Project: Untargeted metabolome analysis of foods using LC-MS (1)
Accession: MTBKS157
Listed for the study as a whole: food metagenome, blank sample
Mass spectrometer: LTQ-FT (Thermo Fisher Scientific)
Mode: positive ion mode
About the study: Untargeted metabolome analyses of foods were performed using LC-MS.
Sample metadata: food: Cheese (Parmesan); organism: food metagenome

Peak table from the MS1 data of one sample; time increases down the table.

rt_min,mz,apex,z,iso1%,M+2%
37.41,712.851,5.9e5,3,77,-
37.44,641.767,5.0e5,-,-,-
37.44,812.459,4.7e5,3,84,-
37.44,641.968,3.9e5,-,-,-
37.44,812.293,3.9e5,3,123,-
37.44,190.107,3.6e5,-,-,-
37.44,801.707,2.8e5,1,25,-
37.47,802.082,6.1e5,-,-,-
37.47,802.207,5.1e5,-,-,-
37.47,801.832,4.8e5,1,6,-
37.47,641.667,3.8e5,2,39,-
37.47,797.860,2.6e5,-,-,-
37.50,713.074,7.4e5,-,-,-
37.50,433.245,4.3e5,1,21,-
37.50,798.061,2.8e5,-,-,-
37.55,641.867,3.7e5,-,-,-
37.58,883.931,6.2e5,-,-,-
37.61,773.439,1.4e6,-,-,-
37.61,687.724,1.0e6,-,-,-
37.61,883.645,8.2e5,-,-,-
37.64,773.816,3.3e5,-,-,-
37.67,883.788,9.1e5,-,-,-
37.67,619.054,6.5e5,-,-,-
37.67,773.690,6.4e5,-,-,-
37.67,883.502,6.4e5,-,-,-
37.67,883.359,3.8e5,1,32,-
37.67,618.653,3.5e5,2,122,-
37.67,562.868,3.5e5,-,-,-
37.70,618.853,1.1e6,-,-,-
37.70,562.686,4.6e5,-,-,-
37.70,562.594,3.5e5,-,-,-
37.70,793.900,3.0e5,-,-,-
37.73,687.391,1.2e6,-,-,-
37.73,618.953,9.1e5,-,-,-
37.73,687.280,5.7e5,1,9,-
37.73,562.777,3.7e5,-,-,-
37.75,773.189,1.2e6,1,6,-
37.75,687.836,6.9e5,-,-,-
37.75,773.064,6.3e5,-,-,-
37.78,1030.754,3.3e5,-,-,-
37.78,714.710,3.0e5,-,-,-
37.81,773.565,9.8e5,-,-,-
37.81,618.753,8.2e5,-,-,-
37.81,687.948,4.2e5,-,-,-
37.81,884.074,3.3e5,-,-,-
37.81,649.738,3.1e5,-,-,-
37.81,1030.586,2.7e5,3,118,-
37.84,714.612,4.2e5,-,-,-
37.84,794.124,2.8e5,-,-,-
37.87,892.888,2.7e5,-,-,-
37.90,745.570,7.1e5,-,-,-
37.90,793.790,5.2e5,-,-,-
37.90,714.512,5.0e5,-,-,-
37.90,579.889,3.1e5,-,-,-
37.93,745.426,9.4e5,-,-,-
37.93,652.249,7.0e5,-,-,-
37.93,869.497,6.5e5,-,-,-
37.93,652.124,6.1e5,-,-,-
37.93,868.996,5.1e5,3,149,-
37.93,579.778,3.8e5,-,-,-
37.93,893.014,3.4e5,-,-,-
37.93,714.812,3.0e5,-,-,-
37.93,649.647,2.7e5,-,-,-
37.95,745.283,1.4e6,-,-,-
37.95,652.374,7.0e5,-,-,-
37.95,744.997,6.9e5,1,13,-
37.95,714.712,3.7e5,-,-,-
37.95,745.713,3.3e5,-,-,-
37.95,651.998,2.8e5,2,128,-
37.98,745.140,1.1e6,-,-,-
37.98,869.163,8.9e5,-,-,-
37.98,550.310,5.2e5,2,41,-
37.98,425.217,3.8e5,2,44,-
37.98,793.902,3.4e5,-,-,-
37.98,649.739,3.0e5,-,-,-
38.01,691.798,4.6e5,-,-,-
38.01,987.423,3.0e5,-,-,-
38.01,864.119,2.8e5,2,115,-
38.04,689.195,5.5e5,-,-,-
38.04,691.697,5.4e5,-,-,-
38.04,768.218,4.4e5,3,125,-
38.04,245.186,3.8e5,-,-,-
38.04,661.818,3.2e5,-,-,-
38.04,851.197,3.1e5,-,-,-
38.07,983.848,1.1e6,-,-,-
38.07,765.550,9.8e5,-,-,-
38.07,984.134,8.4e5,-,-,-
38.07,765.327,7.0e5,3,156,-
38.07,864.246,6.1e5,-,-,-
38.07,768.330,6.0e5,-,-,-
38.07,626.449,4.9e5,-,-,-
38.07,626.723,4.3e5,-,-,-
38.07,864.370,4.2e5,-,-,-
38.07,626.633,3.9e5,-,-,-
38.07,768.664,3.8e5,-,-,-
38.07,850.766,3.4e5,-,-,-
38.07,595.939,2.7e5,-,-,-
38.10,765.438,1.2e6,-,-,-
38.10,983.705,8.4e5,1,17,-
38.10,689.094,8.3e5,-,-,-
38.10,860.866,7.7e5,2,92,-
38.10,984.278,7.7e5,-,-,-
38.10,765.772,6.6e5,-,-,-
38.10,691.598,4.9e5,-,-,-
38.10,984.420,4.6e5,-,-,-
38.10,628.817,3.8e5,-,-,-
38.10,987.565,3.6e5,-,-,-
38.10,628.998,3.2e5,-,-,-
38.10,689.395,3.2e5,-,-,-
38.10,865.632,3.1e5,-,-,-
38.10,628.907,3.1e5,-,-,-
38.10,850.624,2.9e5,-,-,-
38.10,673.047,2.8e5,-,-,-
38.10,987.854,2.8e5,-,-,-
38.10,987.996,2.8e5,-,-,-
38.13,861.117,1.3e6,-,-,-
38.13,860.992,1.3e6,-,-,-
38.13,861.242,9.4e5,-,-,-
38.13,768.441,6.5e5,-,-,-
38.13,673.270,5.7e5,-,-,-
38.13,689.295,5.1e5,-,-,-
38.13,850.910,5.1e5,-,-,-
38.13,626.541,4.9e5,-,-,-
38.13,744.672,4.7e5,-,-,-
38.13,860.742,4.6e5,-,-,-
38.13,861.493,4.6e5,-,-,-
38.13,744.548,4.0e5,2,75,-
38.13,691.898,3.9e5,-,-,-
38.13,662.042,3.8e5,-,-,-
38.13,626.358,3.6e5,-,-,-
38.13,987.709,3.2e5,-,-,-
38.13,1147.490,2.7e5,3,119,-
38.16,983.991,1.3e6,-,-,-
38.16,865.489,6.6e5,-,-,-
38.16,673.493,4.9e5,-,-,-
38.16,605.943,4.5e5,-,-,-
38.16,626.450,4.4e5,-,-,-
38.16,744.797,4.4e5,-,-,-
38.16,929.532,3.8e5,-,-,-
38.16,606.344,3.5e5,-,-,-
38.18,467.676,9.6e5,-,-,-
38.18,688.994,7.4e5,-,-,-
38.18,606.044,5.8e5,-,-,-
38.18,1166.180,4.5e5,2,181,-
38.18,691.496,4.3e5,-,-,-
38.18,826.362,4.2e5,-,-,-
38.18,661.931,4.0e5,3,73,-
38.18,744.923,3.9e5,-,-,-
38.18,662.261,3.5e5,-,-,-
38.18,765.215,3.5e5,-,-,-
38.18,851.340,3.4e5,-,-,-
38.18,626.634,3.1e5,-,-,-
38.18,791.111,2.9e5,3,93,-
38.18,467.877,2.7e5,-,-,-
38.18,744.421,2.6e5,-,-,-
38.21,377.146,6.7e5,1,22,-
38.21,757.429,6.7e5,-,-,-
38.21,494.613,6.0e5,3,55,-
38.21,865.204,4.6e5,-,-,-
38.21,765.883,4.5e5,-,-,-
38.21,1009.405,4.1e5,2,62,-
38.21,864.495,3.9e5,-,-,-
38.21,606.144,3.8e5,-,-,-
38.21,662.154,3.6e5,-,-,-
38.24,643.374,9.9e5,2,124,-
38.24,515.101,9.7e5,-,-,-
38.24,673.271,8.3e5,-,-,-
38.24,514.900,8.1e5,-,-,-
38.24,757.303,7.8e5,-,-,-
38.24,515.302,7.1e5,-,-,-
38.24,865.347,5.0e5,-,-,-
38.24,688.894,5.0e5,-,-,-
38.24,672.720,4.9e5,-,-,-
38.24,689.096,4.3e5,-,-,-
38.24,983.562,4.1e5,1,47,-
38.24,857.497,3.5e5,3,168,-
38.24,673.604,3.5e5,-,-,-
38.24,807.063,3.5e5,-,-,-
38.24,515.502,3.2e5,-,-,-
38.27,644.125,5.3e5,-,-,-
38.27,757.554,4.8e5,-,-,-
38.27,606.244,4.5e5,-,-,-
38.27,672.552,4.4e5,3,91,-
38.27,551.041,4.3e5,-,-,-
38.27,806.862,3.8e5,-,-,-
38.27,851.053,3.6e5,-,-,-
38.27,929.658,3.6e5,-,-,-
38.27,1009.736,3.2e5,-,-,-
38.27,865.060,3.1e5,-,-,-
38.27,826.249,3.1e5,-,-,-
38.27,807.263,3.0e5,-,-,-
38.27,781.046,2.9e5,-,-,-
38.27,688.794,2.9e5,2,125,-
38.27,929.406,2.9e5,-,-,-
38.30,668.400,9.9e5,1,31,-
38.30,757.178,6.5e5,2,57,-
38.30,673.159,5.9e5,-,-,-
38.30,651.206,4.6e5,-,-,-
38.30,781.247,3.2e5,-,-,-
38.30,781.447,3.2e5,-,-,-
